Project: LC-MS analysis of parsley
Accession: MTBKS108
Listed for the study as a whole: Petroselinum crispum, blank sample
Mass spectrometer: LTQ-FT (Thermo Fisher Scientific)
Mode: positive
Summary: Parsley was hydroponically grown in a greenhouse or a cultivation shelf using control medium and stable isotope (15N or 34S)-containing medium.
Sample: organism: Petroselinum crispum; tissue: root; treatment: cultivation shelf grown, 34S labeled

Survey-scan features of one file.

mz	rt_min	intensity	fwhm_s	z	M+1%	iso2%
540.4482	101.09	3.4e4	29	-	-	-
596.5312	101.09	2.8e4	46	-	-	-
454.3319	101.15	1.6e5	14	-	-	-
440.3155	101.15	1.1e5	17	-	-	-
306.2427	101.15	7.0e4	18	-	-	-
610.5650	101.15	3.1e4	41	-	-	-
452.3976	101.15	2.0e4	29	-	-	-
759.5857	101.15	1.9e4	22	-	-	-
392.2298	101.15	1.4e4	18	-	-	-
538.3892	101.19	1.5e5	29	1	50	-
592.5484	101.19	1.4e5	18	1	51	-
503.3573	101.19	1.4e5	18	1	37	-
280.2634	101.19	6.6e4	14	-	-	-
750.2053	101.19	4.5e4	61	-	-	-
614.7412	101.19	4.2e4	70	-	-	-
747.0849	101.19	3.9e4	66	-	-	-
705.5323	101.19	3.8e4	39	-	-	-
677.0208	101.19	3.8e4	62	-	-	-
623.2510	101.33	1.7e5	19	-	-	-
790.5848	101.33	3.9e4	19	-	-	-
518.4622	101.33	3.4e4	91	-	-	-
1016.8041	101.39	6.3e4	34	-	-	-
1000.7948	101.39	5.2e4	41	-	-	-
954.8745	101.39	4.0e4	19	-	-	-
966.1328	101.39	2.3e4	27	-	-	-
614.2998	101.46	7.8e4	33	-	-	-
952.8447	101.46	6.5e4	74	1	90	-
447.2519	101.46	6.1e4	16	-	-	-
576.5062	101.46	3.3e4	100	-	-	-
585.4052	101.46	2.3e4	27	-	-	-
786.4808	101.51	6.0e4	37	-	-	-
562.0731	101.51	4.1e4	43	-	-	-
336.3258	101.55	1.2e5	17	-	-	-
535.3410	101.55	1.2e5	14	-	-	-
605.4216	101.59	4.0e4	64	-	-	-
454.2679	101.59	1.8e4	24	-	-	-
547.3607	101.65	9.4e4	63	-	-	-
531.3856	101.65	3.8e4	12	-	-	-
466.2646	101.65	2.4e4	93	-	-	-
560.3212	101.70	3.5e4	31	-	-	-
339.2894	101.70	1.9e4	39	-	-	-
389.2479	101.75	8.4e4	22	-	-	-
503.3319	101.75	7.2e4	14	-	-	-
482.4044	101.83	8.6e4	26	-	-	-
487.3591	101.83	7.1e4	24	-	-	-
679.4348	101.83	6.2e4	27	-	-	-
510.4382	101.83	5.3e4	57	-	-	-
1122.3471	101.83	3.0e4	30	-	-	-
496.4237	101.83	2.6e4	35	-	-	-
657.5718	101.83	2.2e4	24	-	-	-
730.5404	101.91	3.6e4	24	-	-	-
438.3791	101.91	3.0e4	30	-	-	-
407.2588	101.98	1.1e5	27	1	26	-
443.3333	101.98	4.6e4	23	-	-	-
580.3311	101.98	3.9e4	16	-	-	-
466.4131	101.98	3.4e4	29	-	-	-
718.4552	101.98	2.0e4	19	-	-	-
267.2682	101.98	1.4e4	62	-	-	-
643.5868	102.04	1.3e5	129	-	-	-
1286.1719	102.04	7.7e4	121	1	118	77
459.3100	102.04	5.1e4	19	-	-	-
649.4196	102.04	4.9e4	16	-	-	-
1312.0878	102.04	2.8e4	32	-	-	-
610.5655	102.04	2.6e4	36	-	-	-
408.2233	102.04	1.7e4	31	-	-	-
1000.7867	102.09	4.7e4	61	-	-	-
262.2165	102.09	4.6e4	18	-	-	-
869.5622	102.09	3.9e4	17	-	-	-
716.4433	102.09	2.8e4	30	-	-	-
482.2636	102.09	2.3e4	27	-	-	-
454.2656	102.09	1.5e4	21	-	-	-
1016.8094	102.14	7.0e4	32	1	78	-
410.2714	102.14	1.6e4	18	-	-	-
338.3425	102.14	1.5e4	23	-	-	-
967.4137	102.18	4.1e4	69	-	-	-
494.2937	102.18	2.8e4	31	-	-	-
764.4082	102.22	1.1e5	19	1	49	-
675.7529	102.22	4.1e4	44	-	-	-
663.4500	102.22	3.4e4	19	-	-	-
425.2775	102.22	2.8e4	31	-	-	-
825.5357	102.22	2.4e4	16	-	-	-
510.2911	102.22	2.1e4	88	-	-	-
954.8673	102.26	3.8e4	40	-	-	-
804.6107	102.26	2.7e4	25	-	-	-
938.8791	102.32	2.7e4	30	-	-	-
702.2185	102.32	1.9e4	16	-	-	-
952.8503	102.36	5.8e4	29	-	-	-
999.7871	102.36	5.6e4	60	-	-	-
601.3943	102.36	2.8e4	18	-	-	-
718.4673	102.36	2.1e4	28	-	-	-
450.2662	102.36	1.8e4	27	-	-	-
389.2472	102.43	5.0e4	15	-	-	-
464.2871	102.43	2.2e4	34	-	-	-
565.3723	102.43	2.1e4	54	-	-	-
614.2904	102.49	6.9e4	40	-	-	-
1000.7765	102.49	3.8e4	31	-	-	-
635.4446	102.49	3.8e4	34	-	-	-
650.6385	102.49	3.0e4	20	-	-	-
790.6024	102.49	2.6e4	27	-	-	-
409.2740	102.56	8.7e4	30	1	38	-
